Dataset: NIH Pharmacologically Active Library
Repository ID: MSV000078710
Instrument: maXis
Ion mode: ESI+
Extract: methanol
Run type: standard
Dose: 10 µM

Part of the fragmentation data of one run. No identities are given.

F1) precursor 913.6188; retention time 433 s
strong (>30%): 399.205 537.389 538.381
medium (5-30%): 242.142 243.075 278.063 280.158 305.128 322.212 334.802 347.781 349.279 358.324 391.281 397.979 399.736 402.207 422.070 538.413 539.405 571.297 912.106

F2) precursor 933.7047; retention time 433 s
strong (>30%): 416.279 418.290 419.297 421.315 537.396 538.398
medium (5-30%): 240.849 245.945 252.885 271.177 306.179 392.463 413.506 415.277 420.310 421.260 422.250 426.658 543.137 641.419 819.762 820.029

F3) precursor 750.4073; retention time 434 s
strong (>30%): 709.378 710.381 711.380
medium (5-30%): 133.118 235.093 242.121 387.211 431.110 432.115 441.278 457.663 575.029 583.796 590.336 608.370 653.314 690.845 693.339 694.363 695.333 712.378 713.375

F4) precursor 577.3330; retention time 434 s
strong (>30%): 170.936 222.922 222.967 240.956 242.952 291.189 301.284 330.233 409.152 410.146 563.357 574.847 575.334
medium (5-30%): 142.056 168.934 224.947 260.799 335.116 335.192 339.169 410.175 575.421

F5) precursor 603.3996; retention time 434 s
strong (>30%): 409.143 537.400 539.401 600.691 603.404
medium (5-30%): 205.134 213.837 215.134 216.098 233.074 233.192 269.142 325.199 329.080 361.144 381.128 381.267 403.170 438.339 514.696 543.370 601.345

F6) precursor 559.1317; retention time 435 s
strong (>30%): 109.098 124.084 171.032 224.071 231.793 513.410 543.467 555.847 556.349 557.453 559.127
medium (5-30%): 166.035 234.047 261.179 281.099 282.044 286.006 300.056 301.050 356.063 371.157 478.264

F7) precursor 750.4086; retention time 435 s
strong (>30%): 709.380 710.389 711.379 712.376
medium (5-30%): 148.121 269.077 387.200 442.131 447.134 473.165 489.180 509.597 537.407 538.374 579.452 654.339 655.317 693.346 693.403 694.339 696.346 705.518

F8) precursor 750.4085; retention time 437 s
strong (>30%): 709.379 710.378 711.380
medium (5-30%): 143.014 151.966 161.067 197.116 318.217 333.059 448.154 476.808 489.178 539.393 583.379 630.253 633.906 639.089 693.328 694.358 695.365 696.343 712.373

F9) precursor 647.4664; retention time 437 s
strong (>30%): 147.118 291.113 442.293 537.392 647.462
medium (5-30%): 107.967 153.102 166.156 189.125 230.109 235.050 258.129 292.114 303.167 329.164 435.187 481.299 538.903 557.332 601.302 645.438 645.515

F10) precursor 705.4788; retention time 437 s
strong (>30%): 705.481
medium (5-30%): 115.081 151.030 162.010 198.008 216.099 249.159 286.154 335.218 398.377 417.081 430.289 454.272 480.950 502.733 511.941 537.390 549.265 550.385 551.301 671.453 701.960

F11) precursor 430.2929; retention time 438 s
strong (>30%): 149.058 318.165 430.295
medium (5-30%): 123.121 144.929 149.136 155.972 166.099 184.103 197.115 202.121 215.949 220.034 238.139 287.158 311.292 318.274 319.183 382.201 427.307 427.334 428.336

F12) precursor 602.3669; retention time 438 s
strong (>30%): 246.146 274.147 292.149 537.394 538.411 542.339 602.365
medium (5-30%): 103.921 121.061 173.126 187.884 228.139 230.997 266.137 275.141 293.155 430.215 431.222 490.244 517.367 543.333 583.946

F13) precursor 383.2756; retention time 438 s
strong (>30%): 383.270
medium (5-30%): 118.059 123.090 126.949 158.019 159.112 180.171 289.145 292.301 299.129 311.299 346.229 365.078 381.070 381.186
weak (<5%): 110.856

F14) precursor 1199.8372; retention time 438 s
strong (>30%): 537.392 538.395
medium (5-30%): 539.399 676.385 685.426 686.438
weak (<5%): 219.174 255.867 261.044 302.187 329.098 445.116 448.478 462.988 477.581 485.206 500.971 533.919 536.594 540.396 619.273 1184.473

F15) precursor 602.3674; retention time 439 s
strong (>30%): 146.069 201.121 207.109 228.136 246.150 292.149 430.213 537.381 602.366
medium (5-30%): 171.126 206.139 219.139 229.128 247.132 274.146 314.129 370.191 371.199 482.319 538.386 542.336 543.339

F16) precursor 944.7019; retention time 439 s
strong (>30%): 430.292 537.392
medium (5-30%): 318.168 431.290 432.297 435.267 538.393 539.398
weak (<5%): 129.988 305.142 305.726 323.150 327.176 359.807 374.239 502.808 539.540 540.397 641.515

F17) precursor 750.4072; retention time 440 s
strong (>30%): 693.342 709.378 710.384 711.373
medium (5-30%): 175.138 181.050 208.118 242.953 368.141 381.691 387.207 403.191 521.238 535.308 539.387 577.595 633.404 653.304 654.325 695.345 712.378 713.363

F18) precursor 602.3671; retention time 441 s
strong (>30%): 105.064 247.129 250.144 325.213 399.331 537.392 542.344 602.364
medium (5-30%): 122.110 145.066 174.062 174.126 223.143 229.135 231.147 246.144 254.951 270.149 310.310 487.278 521.392 561.390

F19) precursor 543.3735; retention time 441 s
strong (>30%): 123.117 138.040 168.930 176.104 178.941 182.941 188.980 219.002 234.959 245.004 261.018 265.112 329.107 333.115 421.157 509.154 512.135 540.402
medium (5-30%): 204.972 219.062 230.991 248.023

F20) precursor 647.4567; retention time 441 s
strong (>30%): 235.054 347.176 385.229 441.288 647.448
medium (5-30%): 119.082 132.089 141.005 147.115 157.120 159.023 209.082 237.148 239.185 247.086 268.105 302.180 386.185 403.245 483.258 535.315 537.386

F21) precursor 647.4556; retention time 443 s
strong (>30%): 189.165 292.121 347.173 348.189 441.288 647.452
medium (5-30%): 147.114 159.018 162.127 173.082 177.138 242.124 245.110 291.112 442.293 446.693 451.261 537.399 591.401 593.431 644.883 645.390

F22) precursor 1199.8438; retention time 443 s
strong (>30%): 537.393 538.401
medium (5-30%): 685.433 686.431
weak (<5%): 143.083 215.088 219.177 220.170 265.790 290.891 323.795 403.145 409.124 499.040 537.470 537.478 539.401 540.390 685.265 687.440 689.266 689.315

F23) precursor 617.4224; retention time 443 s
strong (>30%): 240.958 242.955 409.143 410.146 577.323 579.328 617.419
medium (5-30%): 78.973 101.898 121.065 136.934 159.085 170.942 188.939 190.126 223.092 253.048 411.151 487.195 577.390 579.335 615.520

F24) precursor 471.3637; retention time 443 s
strong (>30%): 306.116 471.365
medium (5-30%): 104.887 132.075 135.084 142.066 165.062 174.023 174.851 178.936 250.069 255.110 290.230 307.121 311.212 333.236 337.252 362.186 363.206 403.168 426.179 469.298

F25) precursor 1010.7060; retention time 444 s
strong (>30%): 496.291 537.394
medium (5-30%): 174.121 226.955 278.031 331.715 353.425 458.358 467.032 474.311 483.915 490.390 493.339 497.289 513.357 537.508 538.398 539.393 539.404 540.386 571.195 675.402

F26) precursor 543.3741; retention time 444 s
strong (>30%): 164.926 168.941 180.947 182.094 182.941 218.999 329.112 331.111 540.402
medium (5-30%): 119.078 130.045 141.890 142.993 162.932 176.106 190.966 224.974 225.073 232.115 334.789 340.366 400.156

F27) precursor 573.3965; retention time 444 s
strong (>30%): 240.963 573.397
medium (5-30%): 119.013 133.031 133.100 143.019 149.131 168.935 207.061 216.984 229.958 235.167 235.237 275.092 297.202 325.175 409.143 422.865 442.313 463.259 491.307 527.359

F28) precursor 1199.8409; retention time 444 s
strong (>30%): 537.394 538.399
medium (5-30%): 219.166 539.402 685.435 686.424
weak (<5%): 219.000 234.014 297.161 325.319 330.860 343.232 366.864 537.455 537.587 540.387 544.388 572.351 665.420 687.273 689.272 758.907

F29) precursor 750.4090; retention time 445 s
strong (>30%): 709.378 710.383 711.373 712.387
medium (5-30%): 187.091 240.958 317.061 331.160 334.082 386.181 387.204 448.150 521.216 537.388 589.095 653.313 693.344 694.346 695.326 695.359 713.385 713.394

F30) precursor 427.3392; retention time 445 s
strong (>30%): 427.338
medium (5-30%): 133.086 161.135 163.076 186.115 198.129 222.121 229.198 229.267 234.995 236.144 267.991 311.788 352.199 366.182 370.165 385.223 386.889 410.982 416.402 424.315 424.372

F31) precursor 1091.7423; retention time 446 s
strong (>30%): 577.332 578.337 579.333
medium (5-30%): 143.013 240.958 242.954 276.100 409.145 411.146 412.150 537.381 567.494 576.362 580.335
weak (<5%): 267.278 410.151 488.285 502.144 539.545 568.875 575.431 618.367

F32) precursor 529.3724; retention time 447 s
strong (>30%): 105.001 143.014 529.371
medium (5-30%): 56.054 68.989 106.006 107.001 115.024 119.015 161.037 173.011 179.111 215.134 222.123 243.023 277.129 304.972 345.200 506.770 515.431 525.810 526.860

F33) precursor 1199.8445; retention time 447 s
strong (>30%): 537.393 538.396
medium (5-30%): 539.401 663.453 685.434 686.432
weak (<5%): 369.196 434.884 537.300 540.401 541.406 691.269

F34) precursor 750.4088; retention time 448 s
strong (>30%): 709.380 710.384 711.381
medium (5-30%): 148.015 179.104 217.109 331.139 369.192 410.235 487.182 608.336 648.314 653.340 655.289 685.468 693.344 694.346 695.354 696.327 696.372 711.495 712.385

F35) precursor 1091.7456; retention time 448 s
strong (>30%): 409.143 577.331 578.336 579.329
medium (5-30%): 143.015 240.955 242.956 329.215 410.144 411.148 412.139 577.409 580.332 581.336 581.377
weak (<5%): 115.077 122.848 186.950 207.229 413.144 422.190 579.435

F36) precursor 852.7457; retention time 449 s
strong (>30%): 115.023 143.014 329.210 537.391
medium (5-30%): 92.006 102.008 129.993 149.130 161.024 268.946 303.306 331.225 333.126 337.145 338.340 339.140 339.184 339.286 345.921 429.138 701.902 849.509

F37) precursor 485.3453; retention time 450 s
strong (>30%): 485.342
medium (5-30%): 117.052 122.099 125.857 133.092 136.122 144.812 149.133 155.076 159.064 162.056 186.841 187.102 224.089 228.105 232.099 307.131 311.260 314.125 383.287 415.367 483.371

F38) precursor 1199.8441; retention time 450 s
strong (>30%): 537.392
medium (5-30%): 538.396 539.393 685.431 686.434 687.430
weak (<5%): 319.752 537.526 538.154 689.273 690.275

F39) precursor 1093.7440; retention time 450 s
strong (>30%): 411.138 577.331 578.334 579.329
medium (5-30%): 111.119 143.013 240.957 242.756 242.955 266.299 280.119 344.279 409.145 410.004 410.148 412.153 413.143 576.983 580.327 581.313 581.349 583.330

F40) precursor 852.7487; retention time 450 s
strong (>30%): 143.016 161.026 329.213 330.222
medium (5-30%): 95.082 104.999 110.099 115.020 126.132 128.104 135.112 144.015 145.009 163.038 189.939 321.308 326.209 338.350 389.253 578.358 612.392 699.268

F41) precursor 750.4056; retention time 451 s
strong (>30%): 693.351 709.376 710.379 711.371 712.378
medium (5-30%): 150.090 189.160 236.153 361.943 387.209 471.152 521.218 617.095 631.440 632.425 655.317 694.337 695.356 696.343 709.489 711.064 713.374

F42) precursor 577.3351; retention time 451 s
strong (>30%): 240.956 242.954
medium (5-30%): 105.970 119.024 119.087 122.087 136.908 163.134 168.936 186.951 223.106 250.227 329.203 336.213 348.172 410.033 410.151 434.352 440.371 466.287 574.435 577.334

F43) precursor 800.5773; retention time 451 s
strong (>30%): 143.014 216.983 234.958 259.022 271.177 329.107 331.116 375.685 460.272 460.774 510.153 537.391 543.874 544.372 544.863 545.864 681.327 749.347 750.372 751.356 752.377 798.548

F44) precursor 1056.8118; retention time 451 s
strong (>30%): 537.392 538.396 539.395
medium (5-30%): 540.394
weak (<5%): 541.393

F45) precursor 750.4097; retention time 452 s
strong (>30%): 693.349 709.377 710.383 711.382
medium (5-30%): 219.087 220.134 238.078 271.131 331.147 334.071 385.236 448.147 505.195 522.192 631.420 653.310 693.631 694.362 695.344 710.177 712.373 713.382

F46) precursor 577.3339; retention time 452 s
strong (>30%): 168.934 240.958 242.952 409.148 574.399 575.354 575.390
medium (5-30%): 116.024 140.948 143.008 162.134 169.974 188.941 189.136 276.142 319.176 380.231 384.309 410.152 411.134 463.395 555.341

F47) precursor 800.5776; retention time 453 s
strong (>30%): 143.015 162.933 220.982 221.003 234.957 273.055 284.292 329.213 331.104 375.184 376.178 459.264 459.774 460.276 509.154 537.384 543.359 543.870 544.372 749.363 750.358 751.359

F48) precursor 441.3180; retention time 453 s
strong (>30%): 177.159 441.315
medium (5-30%): 109.100 123.117 137.137 147.110 154.997 165.156 182.941 190.971 194.109 217.191 223.222 245.103 245.228 259.015 291.169 306.158 306.203 344.350 362.197 415.156

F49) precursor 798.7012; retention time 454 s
strong (>30%): 143.015 284.293
medium (5-30%): 115.018 144.021 145.010 161.024 180.939 208.969 216.980 285.293 329.208 330.214 460.276 543.368 543.871 544.367 544.869 677.335 678.335 749.363 750.363 751.363

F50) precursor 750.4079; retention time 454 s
strong (>30%): 709.376 710.380 711.381
medium (5-30%): 115.077 144.041 185.133 653.319 693.352 694.342 694.491 695.351 712.383 713.365
weak (<5%): 143.090 194.109 237.179 303.229 385.219 507.788 507.972 508.757 693.280

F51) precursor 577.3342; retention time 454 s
strong (>30%): 240.958
medium (5-30%): 63.016 143.015 144.077 161.021 170.936 177.225 187.069 193.188 196.937 219.202 234.081 239.902 241.953 242.956 409.141 429.269 490.305 535.387 575.355 575.422 577.338

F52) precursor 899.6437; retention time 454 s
strong (>30%): 537.394
medium (5-30%): 115.077 150.837 163.113 165.128 175.151 202.098 293.132 329.109 361.182 385.191 385.229 417.190 538.392 539.398 563.217 591.890 641.425 675.355 798.459 895.640 897.599

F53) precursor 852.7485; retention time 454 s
strong (>30%): 143.016
medium (5-30%): 105.007 115.019 139.108 145.010 161.027 169.029 175.130 177.093 198.187 205.194 279.144 294.148 308.213 321.308 329.214 338.352 347.225 487.309 495.267 537.395 538.396

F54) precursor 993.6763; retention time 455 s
strong (>30%): 479.267 537.391 538.396
medium (5-30%): 143.011 363.174 480.268 539.398
weak (<5%): 229.140 251.049 307.112 364.177 420.239 420.274 479.512 481.268 522.370 524.793 540.396

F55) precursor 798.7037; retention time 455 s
strong (>30%): 143.015 162.938 234.960 329.109 509.156 544.368 749.358
medium (5-30%): 161.023 182.940 208.979 231.955 233.015 273.045 284.290 331.095 459.286 511.144 543.363 543.866 581.159 751.338 752.360

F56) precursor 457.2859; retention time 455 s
strong (>30%): 289.097 290.099 345.157 346.159 401.223
medium (5-30%): 113.098 135.121 147.108 159.127 164.932 166.795 169.102 177.040 186.102 213.084 213.148 254.011 347.172 372.128 395.657 402.231 447.274

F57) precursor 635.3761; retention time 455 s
strong (>30%): 251.091 269.095 325.166 463.234 575.368 632.439 635.378
medium (5-30%): 94.097 107.073 109.060 109.107 147.080 159.081 165.082 177.098 185.036 205.084 250.978 341.869 401.402 524.246 577.357

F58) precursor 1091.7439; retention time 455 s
strong (>30%): 409.148 577.333 578.338 579.332
medium (5-30%): 97.996 143.015 240.955 241.951 242.954 265.203 278.091 397.012 410.146 411.147 421.981 496.318 515.536 537.381 573.375 575.342 576.364 580.336

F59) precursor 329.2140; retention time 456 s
strong (>30%): 51.906 81.983 92.913 102.920 117.936 118.872 134.941 144.933 162.938 164.928 165.929 180.944 182.940 186.936 194.933 196.927 198.925 198.960 200.923 202.194 204.995 216.980

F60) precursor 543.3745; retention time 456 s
strong (>30%): 162.935 164.911 164.935 180.943 181.053 216.982 218.998 220.973 233.016 234.954 261.025 276.057 305.740 331.113 332.107 403.151 421.147 540.389 540.849 541.401 541.437 543.381
